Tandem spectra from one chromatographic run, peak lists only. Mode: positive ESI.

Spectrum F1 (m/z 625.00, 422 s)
large [> 15 %]: 160.0761, 242.1909, 252.1753, 254.1910, 266.1910, 270.2296, 272.2380, 284.2375, 286.2535, 471.1996

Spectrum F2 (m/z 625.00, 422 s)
large [> 15 %]: 160.0761, 242.1908, 252.1751, 254.1912, 266.1909, 270.2336, 272.2380, 284.2377, 286.2536, 471.1997

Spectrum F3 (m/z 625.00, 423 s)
large [> 15 %]: 160.0760, 240.1752, 242.1909, 254.1909, 266.1912, 268.2064, 270.2330, 272.2380, 284.2381, 286.2531

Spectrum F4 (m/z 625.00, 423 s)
large [> 15 %]: 160.0761, 240.1751, 242.1907, 254.1907, 258.2223, 266.1911, 270.2298, 272.2379, 284.2377, 286.2535

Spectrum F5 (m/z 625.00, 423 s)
large [> 15 %]: 160.0760, 240.1752, 242.1906, 254.1911, 266.1911, 270.2259, 272.2379, 274.2537, 284.2378, 286.2532

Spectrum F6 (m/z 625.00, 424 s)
large [> 15 %]: 160.0761, 240.1754, 242.1912, 254.1909, 266.1912, 270.2235, 272.2382, 274.2535, 284.2379, 286.2536

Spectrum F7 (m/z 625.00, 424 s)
large [> 15 %]: 160.0760, 240.1754, 240.2326, 254.1908, 257.1067, 270.2225, 272.2378, 274.2533, 284.2379, 286.2534

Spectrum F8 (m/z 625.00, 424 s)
large [> 15 %]: 160.0761, 240.2329, 242.1909, 252.1752, 254.1910, 270.2224, 272.2377, 274.2536, 284.2380, 286.2535

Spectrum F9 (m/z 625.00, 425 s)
large [> 15 %]: 160.0762, 240.2328, 242.1908, 252.1753, 254.1908, 258.2224, 270.2222, 272.2376, 284.2379, 286.2534

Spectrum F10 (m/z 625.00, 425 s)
large [> 15 %]: 160.0762, 222.1283, 240.2328, 242.1912, 252.1750, 254.1911, 270.2218, 272.2379, 284.2379, 286.2533

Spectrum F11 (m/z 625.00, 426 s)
large [> 15 %]: 160.0758, 222.1282, 240.2326, 254.1905, 270.2220, 272.2378, 284.2376, 286.2533, 474.1512, 529.2043

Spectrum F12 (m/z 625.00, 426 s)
large [> 15 %]: 160.0761, 222.1282, 240.1752, 254.1906, 270.2222, 272.2378, 284.2377, 286.2533, 474.1508, 529.2043

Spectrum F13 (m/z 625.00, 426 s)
large [> 15 %]: 160.0759, 222.1281, 240.1750, 254.1907, 272.2373, 284.2374, 286.2530, 474.1501, 515.2248, 529.2041

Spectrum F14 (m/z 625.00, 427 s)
large [> 15 %]: 160.0758, 222.1281, 240.1750, 254.1909, 258.2219, 270.2217, 272.2374, 284.2373, 286.2533, 515.2252

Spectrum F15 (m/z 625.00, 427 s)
large [> 15 %]: 160.0760, 222.1279, 240.1752, 258.2223, 272.2376, 284.2377, 286.2531, 288.2685, 515.2253, 516.2291

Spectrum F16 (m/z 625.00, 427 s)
large [> 15 %]: 160.0762, 222.1284, 240.1756, 241.1789, 258.2224, 272.2378, 284.2378, 286.2537, 288.2691, 515.2260

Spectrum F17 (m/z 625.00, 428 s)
large [> 15 %]: 160.0761, 222.1283, 240.1755, 241.1788, 258.2224, 272.2381, 286.2538, 515.2260 | small [≤ 15 %]: 242.1905, 284.2378

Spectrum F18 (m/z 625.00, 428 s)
large [> 15 %]: 160.0759, 240.1753, 241.1786, 258.2221, 286.2536 | small [≤ 15 %]: 222.1283, 242.1901, 270.2221, 272.2378, 284.2380

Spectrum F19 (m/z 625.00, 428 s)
large [> 15 %]: 160.0759, 240.1753, 241.1787, 272.2375, 286.2532 | small [≤ 15 %]: 242.1900, 254.1911, 258.2220, 270.2219, 284.2375

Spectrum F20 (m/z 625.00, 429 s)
large [> 15 %]: 160.0760, 240.1754, 241.1788, 242.1904, 254.1914, 270.2224, 272.2378, 284.2378, 286.2537 | small [≤ 15 %]: 252.1752

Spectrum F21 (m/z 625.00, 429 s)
large [> 15 %]: 160.0760, 240.1752, 242.1906, 252.1750, 254.1910, 257.1065, 270.2218, 272.2372, 284.2376, 286.2532

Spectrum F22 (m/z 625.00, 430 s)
large [> 15 %]: 160.0759, 240.1751, 242.1906, 254.1909, 257.1066, 270.2221, 272.2378, 284.2375, 286.2535, 298.2529

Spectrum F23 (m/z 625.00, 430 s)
large [> 15 %]: 160.0760, 240.1751, 254.1907, 257.1068, 270.2216, 272.2383, 284.2375, 286.2530, 298.2529, 573.2306

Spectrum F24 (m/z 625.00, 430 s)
large [> 15 %]: 160.0761, 254.1909, 268.2063, 270.2220, 272.2387, 274.2531, 284.2379, 286.2533, 298.2531, 573.2309

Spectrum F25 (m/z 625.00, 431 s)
large [> 15 %]: 160.0756, 254.1910, 268.2061, 270.2220, 272.2386, 284.2377, 286.2531, 298.2531, 559.2509, 573.2303

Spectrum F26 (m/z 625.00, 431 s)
large [> 15 %]: 160.0761, 254.1908, 268.2062, 270.2214, 272.2383, 284.2376, 286.2533, 298.2531, 559.2512, 573.2309

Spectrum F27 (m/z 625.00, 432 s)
large [> 15 %]: 160.0760, 214.2533, 254.1904, 270.2218, 272.2379, 284.2374, 286.2531, 298.2532, 559.2512, 560.2542

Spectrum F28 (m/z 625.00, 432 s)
large [> 15 %]: 160.0760, 214.2534, 254.1909, 270.2220, 272.2379, 284.2375, 286.2533, 298.2536, 559.2515, 560.2549

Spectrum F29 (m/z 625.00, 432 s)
large [> 15 %]: 160.0762, 214.2539, 254.1910, 270.2217, 272.2378, 284.2376, 286.2536, 298.2534, 559.2516, 560.2549

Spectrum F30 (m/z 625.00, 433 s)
large [> 15 %]: 160.0761, 240.1754, 254.1909, 256.2063, 270.2220, 272.2375, 284.2378, 286.2535, 298.2535, 559.2523

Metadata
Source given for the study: cover crops
Sample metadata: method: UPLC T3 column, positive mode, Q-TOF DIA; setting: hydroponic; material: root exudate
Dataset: CoverCrop RootExudates LCMS/MS DIA
Tags: cover crops, root exudates
Accession: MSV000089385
